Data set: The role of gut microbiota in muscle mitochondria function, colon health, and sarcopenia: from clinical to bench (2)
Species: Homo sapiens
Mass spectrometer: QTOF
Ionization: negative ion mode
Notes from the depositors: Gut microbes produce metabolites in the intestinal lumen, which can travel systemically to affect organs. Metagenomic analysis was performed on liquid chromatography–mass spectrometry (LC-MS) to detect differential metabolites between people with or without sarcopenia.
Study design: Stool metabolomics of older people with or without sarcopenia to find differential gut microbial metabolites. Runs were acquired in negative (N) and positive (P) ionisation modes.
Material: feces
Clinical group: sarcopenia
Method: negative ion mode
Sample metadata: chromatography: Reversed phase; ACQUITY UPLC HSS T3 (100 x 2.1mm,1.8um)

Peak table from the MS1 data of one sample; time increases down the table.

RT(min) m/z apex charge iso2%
6.17 443.256 1.6e3 1 31
6.17 229.144 1.2e3 - -
6.17 145.041 7.6e2 - -
6.17 470.275 6.0e2 - -
6.17 523.137 5.8e2 - -
6.17 131.038 4.8e2 - -
6.17 409.223 3.1e2 - -
6.18 439.269 5.9e2 - -
6.18 210.949 4.1e2 - -
6.18 363.941 3.0e2 - -
6.19 494.226 3.7e2 - -
6.20 572.187 3.7e2 - -
6.20 443.209 3.5e2 - -
6.21 680.063 5.8e2 - -
6.21 569.208 3.4e2 - -
6.21 489.235 2.9e2 - -
6.22 613.194 1.1e3 1 -
6.22 1031.460 8.5e2 1 -
6.22 600.203 8.1e2 - -
6.22 129.092 7.1e2 - -
6.22 411.237 6.4e2 - -
6.22 573.186 4.6e2 - -
6.22 615.152 4.4e2 - -
6.22 635.176 3.9e2 - -
6.22 455.207 3.7e2 - -
6.22 629.219 1.2e3 - -
6.22 413.198 4.5e2 - -
6.22 415.179 4.0e2 - -
6.22 393.268 3.4e2 - -
6.22 591.189 3.1e2 - -
6.23 204.030 5.1e2 - -
6.23 402.231 4.9e2 - -
6.24 249.015 1.4e3 - -
6.24 159.044 6.3e2 - -
6.26 557.184 3.7e2 - -
6.27 597.192 1.1e3 1 -
6.27 299.185 7.8e2 - -
6.27 613.215 6.3e2 - -
6.27 584.202 4.9e2 - -
6.27 429.195 3.3e2 - -
6.27 581.228 3.4e2 - -
6.27 160.812 3.4e2 - -
6.29 634.277 6.1e2 - -
6.29 571.283 4.8e2 - -
6.29 268.953 3.3e2 - -
6.29 110.984 2.4e2 - -
6.30 139.113 5.2e2 - -
6.31 183.102 6.8e2 - -
6.31 969.457 5.7e2 1 -
6.31 465.194 3.7e2 - -
6.32 468.260 5.9e2 - -
6.32 158.847 3.5e2 - -
6.32 554.202 4.4e2 - -
6.32 210.999 3.4e2 - -
6.32 520.908 2.7e2 - -
6.33 427.178 6.8e2 - -
6.34 141.128 8.4e2 - -
6.34 553.318 5.0e2 - -
6.34 475.125 4.6e2 - -
6.35 363.941 2.7e2 - -
6.36 509.308 2.8e2 - -
6.37 415.215 1.8e3 1 -
6.37 465.284 5.2e2 - -
6.37 397.170 4.6e2 - -
6.37 255.160 3.0e2 - -
6.37 667.235 7.3e2 - -
6.38 415.142 1.2e3 - -
6.38 485.221 4.5e2 - -
6.38 217.850 3.1e2 - -
6.38 511.271 2.8e2 - -
6.39 648.257 1.4e3 1 -
6.39 241.793 3.8e2 - -
6.39 529.286 3.5e2 - -
6.39 393.276 3.1e2 - -
6.39 366.174 3.0e2 - -
6.40 1057.509 1.5e3 1 34
6.40 241.144 1.3e3 - -
6.40 145.864 3.4e2 - -
6.40 231.159 3.0e2 - -
6.41 591.189 7.5e2 - -
6.41 518.124 5.2e2 - -
6.41 529.197 4.0e2 - -
6.42 569.208 1.1e3 - -
6.42 172.884 3.5e2 - -
6.42 327.217 2.7e2 - -
6.42 572.184 1.0e3 1 -
6.42 981.443 4.2e2 - -
6.42 103.977 3.5e2 - -
6.42 398.207 2.6e2 - -
6.42 511.326 2.6e2 - -
6.43 545.165 3.2e2 - -
6.43 635.177 2.9e2 - -
6.43 509.198 2.8e2 - -
6.44 256.821 3.0e2 - -
6.45 607.260 1.4e3 1 39
6.45 375.184 9.6e2 - -
6.45 592.193 3.0e2 - -
6.47 669.247 3.6e2 - -
6.47 520.908 3.1e2 - -
6.48 416.197 4.0e2 - -
6.48 173.013 3.5e2 - -
6.49 176.837 5.9e2 - -
6.49 187.134 4.0e2 - -
6.50 405.263 9.2e2 1 -
6.50 441.240 4.0e2 - -
6.50 365.196 3.4e2 - -
6.50 317.149 2.7e2 - -
6.51 589.301 1.2e3 1 -
6.51 319.165 4.7e2 - -
6.51 329.232 4.6e2 - -
6.52 415.215 7.4e2 - -
6.52 178.834 5.5e2 - -
6.52 117.020 4.7e2 - -
6.52 224.827 3.8e2 - -
6.52 285.124 3.2e2 - -
6.52 509.347 2.9e2 - -
6.52 605.295 2.6e2 - -
6.52 509.217 7.6e2 - -
6.52 552.307 3.4e2 - -
6.52 483.250 3.0e2 - -
6.52 364.938 2.4e2 - -
6.54 446.127 6.1e2 - -
6.54 537.200 3.0e2 - -
6.55 227.128 5.3e2 - -
6.56 143.108 1.6e3 - -
6.56 291.160 5.6e2 - -
6.56 222.831 4.1e2 - -
6.56 634.888 3.0e2 - -
6.57 554.202 2.9e2 - -
6.57 269.176 2.3e2 - -
6.57 314.143 2.6e2 - -
6.58 411.183 1.4e3 - -
6.58 327.217 4.3e2 - -
6.58 114.934 2.7e2 - -
6.59 202.153 8.4e2 - -
6.59 441.284 6.5e2 - -
6.60 407.279 1.4e3 1 -
6.60 443.256 1.1e3 - -
6.60 685.274 6.6e2 - -
6.60 470.274 5.8e2 - -
6.61 445.254 3.3e2 - -
6.61 200.137 2.6e2 - -
6.61 321.206 1.1e3 - -
6.61 173.012 3.0e2 - -
6.62 484.301 7.9e2 - -
6.62 523.235 2.7e2 - -
6.62 316.134 2.6e2 - -
6.63 557.230 1.1e3 - -
6.64 449.289 9.0e2 - -
6.64 481.279 3.7e2 - -
6.65 258.819 4.4e2 - -
6.65 564.222 3.5e2 - -
6.65 483.294 3.4e2 - -
6.66 455.127 1.5e3 1 -
6.66 399.186 6.8e2 - -
6.66 402.100 5.8e2 - -
6.66 554.202 3.9e2 - -
6.66 516.132 3.3e2 - -
6.66 389.268 1.0e3 - -
6.66 59.015 8.9e2 - -
6.66 241.144 3.3e2 - -
6.66 257.175 3.3e2 - -
6.67 520.326 1.1e3 1 -
6.67 500.321 5.9e2 - -
6.67 506.312 5.7e2 - -
6.67 441.245 3.2e2 - -
6.68 473.302 1.4e3 1 36
6.68 255.159 1.2e3 - -
6.68 224.028 9.7e2 - -
6.68 225.026 5.8e2 - -
6.68 364.937 3.3e2 - -
6.68 256.821 3.0e2 - -
6.69 556.216 3.9e2 - -
6.70 501.168 3.3e2 - -
6.71 327.216 3.0e2 - -
6.71 146.966 1.2e3 - -
6.71 222.952 1.1e3 - -
6.71 243.160 8.3e2 - -
6.71 298.144 4.2e2 - -
6.73 198.907 5.0e2 - -
6.73 421.258 3.6e2 - -
6.74 375.183 9.8e2 - -
6.74 200.138 3.4e2 - -
6.75 537.116 5.6e2 - -
6.75 145.865 3.6e2 - -
6.76 402.101 7.5e2 - -
6.76 322.107 5.7e2 - -
6.76 217.850 3.5e2 - -
6.76 192.958 8.0e2 - -
6.76 259.191 5.5e2 - -
6.76 199.901 2.3e2 - -
6.77 211.000 4.4e2 - -
6.77 397.257 3.1e2 - -
6.78 119.947 3.1e2 - -
6.79 498.288 1.2e3 1 -
6.79 195.933 6.5e2 - -
6.79 501.247 6.5e2 - -
6.80 225.926 1.4e3 - -
6.80 210.949 7.6e2 - -
6.80 110.984 4.0e2 - -
